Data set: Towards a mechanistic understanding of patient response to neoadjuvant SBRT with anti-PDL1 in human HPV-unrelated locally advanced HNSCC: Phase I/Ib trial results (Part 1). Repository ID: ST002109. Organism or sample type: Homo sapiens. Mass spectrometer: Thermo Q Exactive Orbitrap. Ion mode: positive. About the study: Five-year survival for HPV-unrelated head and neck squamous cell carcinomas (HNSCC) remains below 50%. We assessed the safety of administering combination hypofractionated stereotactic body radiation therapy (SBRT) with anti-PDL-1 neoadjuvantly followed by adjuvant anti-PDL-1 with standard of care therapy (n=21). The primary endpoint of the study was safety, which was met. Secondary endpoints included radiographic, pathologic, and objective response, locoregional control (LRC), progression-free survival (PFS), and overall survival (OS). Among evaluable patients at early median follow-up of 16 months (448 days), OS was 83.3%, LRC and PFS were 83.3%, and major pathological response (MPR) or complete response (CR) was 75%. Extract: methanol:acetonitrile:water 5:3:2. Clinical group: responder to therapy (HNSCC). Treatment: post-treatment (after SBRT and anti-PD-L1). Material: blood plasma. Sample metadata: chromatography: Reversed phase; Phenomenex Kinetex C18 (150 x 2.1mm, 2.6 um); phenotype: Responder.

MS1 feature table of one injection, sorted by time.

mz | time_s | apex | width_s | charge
364.370 | 102 | 5.1e4 | 1 | -
521.117 | 102 | 4.3e4 | 3 | -
167.081 | 102 | 4.0e4 | 17 | -
594.155 | 102 | 3.4e4 | 2 | -
243.099 | 103 | 2.8e5 | 2 | -
367.892 | 103 | 2.7e5 | 2 | -
674.808 | 103 | 2.0e5 | 3 | -
318.959 | 103 | 1.9e5 | 2 | -
673.812 | 103 | 1.7e5 | 2 | -
623.004 | 103 | 1.7e5 | 2 | -
640.787 | 103 | 1.7e5 | 2 | -
312.074 | 103 | 1.6e5 | 2 | -
299.061 | 103 | 1.4e5 | 65 | -
438.160 | 103 | 1.4e5 | 1 | -
233.055 | 103 | 1.3e5 | 2 | -
702.213 | 103 | 1.3e5 | 17 | -
109.102 | 103 | 1.2e5 | 68 | -
631.192 | 103 | 1.1e5 | 7 | -
703.212 | 103 | 1.1e5 | 6 | 1
782.813 | 103 | 9.5e4 | 2 | -
126.091 | 103 | 9.0e4 | 2 | -
481.157 | 103 | 8.7e4 | 6 | -
631.370 | 103 | 8.7e4 | 2 | -
687.864 | 103 | 8.5e4 | 3 | -
120.081 | 103 | 7.9e4 | 3 | -
237.087 | 103 | 7.5e4 | 3 | -
444.858 | 103 | 7.5e4 | 3 | -
359.903 | 103 | 6.8e4 | 2 | -
292.913 | 103 | 6.7e4 | 2 | -
297.242 | 103 | 5.8e4 | 5 | -
280.162 | 103 | 5.7e4 | 17 | -
731.703 | 103 | 5.6e4 | 4 | -
641.736 | 103 | 5.4e4 | 1 | -
673.847 | 103 | 4.9e4 | 2 | -
359.028 | 103 | 3.8e4 | 5 | -
669.702 | 103 | 3.7e4 | 3 | -
75.101 | 103 | 3.5e4 | 4 | -
434.217 | 103 | 2.2e5 | 1 | -
219.122 | 103 | 2.2e5 | 69 | -
355.069 | 103 | 2.2e5 | 15 | 1
375.878 | 103 | 1.9e5 | 2 | -
420.201 | 103 | 1.5e5 | 1 | -
256.175 | 103 | 1.5e5 | 2 | -
89.507 | 103 | 1.2e5 | 5 | -
170.117 | 103 | 9.5e4 | 3 | -
399.894 | 103 | 8.7e4 | 1 | -
287.149 | 103 | 8.1e4 | 7 | -
157.086 | 103 | 6.6e4 | 11 | -
684.201 | 103 | 5.9e4 | 3 | -
100.113 | 103 | 5.3e4 | 4 | -
612.163 | 103 | 5.2e4 | 4 | -
166.050 | 103 | 3.1e4 | 17 | -
144.081 | 103 | 2.4e5 | 2 | -
253.128 | 103 | 2.3e5 | 2 | -
132.081 | 103 | 1.9e5 | 2 | -
315.092 | 103 | 1.5e5 | 58 | -
270.154 | 103 | 1.3e5 | 2 | -
519.138 | 103 | 1.1e5 | 4 | -
264.090 | 103 | 5.7e4 | 3 | -
115.070 | 103 | 5.6e4 | 10 | -
368.393 | 103 | 5.3e4 | 2 | -
712.752 | 103 | 4.3e4 | 4 | -
814.751 | 103 | 4.2e4 | 1 | -
124.059 | 103 | 4.1e4 | 42 | -
343.102 | 104 | 3.5e5 | 2 | -
159.092 | 104 | 2.8e5 | 2 | -
167.070 | 104 | 2.4e5 | 2 | -
118.065 | 104 | 2.4e5 | 3 | -
261.144 | 104 | 2.2e5 | 1 | -
155.107 | 104 | 2.0e5 | 5 | -
137.096 | 104 | 2.0e5 | 2 | -
179.091 | 104 | 1.6e5 | 2 | -
242.011 | 104 | 1.3e5 | 2 | -
152.071 | 104 | 1.3e5 | 67 | -
130.065 | 104 | 1.2e5 | 2 | -
169.047 | 104 | 1.1e5 | 9 | -
89.060 | 104 | 1.0e5 | 18 | -
119.086 | 104 | 9.2e4 | 2 | -
109.065 | 104 | 9.2e4 | 3 | -
203.091 | 104 | 9.1e4 | 2 | -
299.079 | 104 | 8.8e4 | 55 | -
195.113 | 104 | 8.5e4 | 2 | -
232.118 | 104 | 8.3e4 | 1 | -
196.118 | 104 | 7.2e4 | 3 | -
391.284 | 104 | 6.4e4 | 13 | -
538.146 | 104 | 5.8e4 | 20 | -
447.117 | 104 | 5.3e4 | 9 | -
197.081 | 104 | 5.1e4 | 2 | -
122.060 | 104 | 4.6e4 | 3 | -
138.091 | 104 | 3.6e4 | 3 | -
137.060 | 104 | 3.3e5 | 2 | -
111.039 | 104 | 3.1e5 | 23 | -
121.029 | 104 | 2.2e5 | 2 | -
215.091 | 104 | 1.9e5 | 2 | -
548.911 | 104 | 1.8e5 | 1 | -
212.092 | 104 | 1.7e5 | 2 | -
115.076 | 104 | 1.3e5 | 8 | -
180.065 | 104 | 1.3e5 | 2 | -
95.086 | 104 | 1.2e5 | 3 | -
133.086 | 104 | 1.0e5 | 4 | -
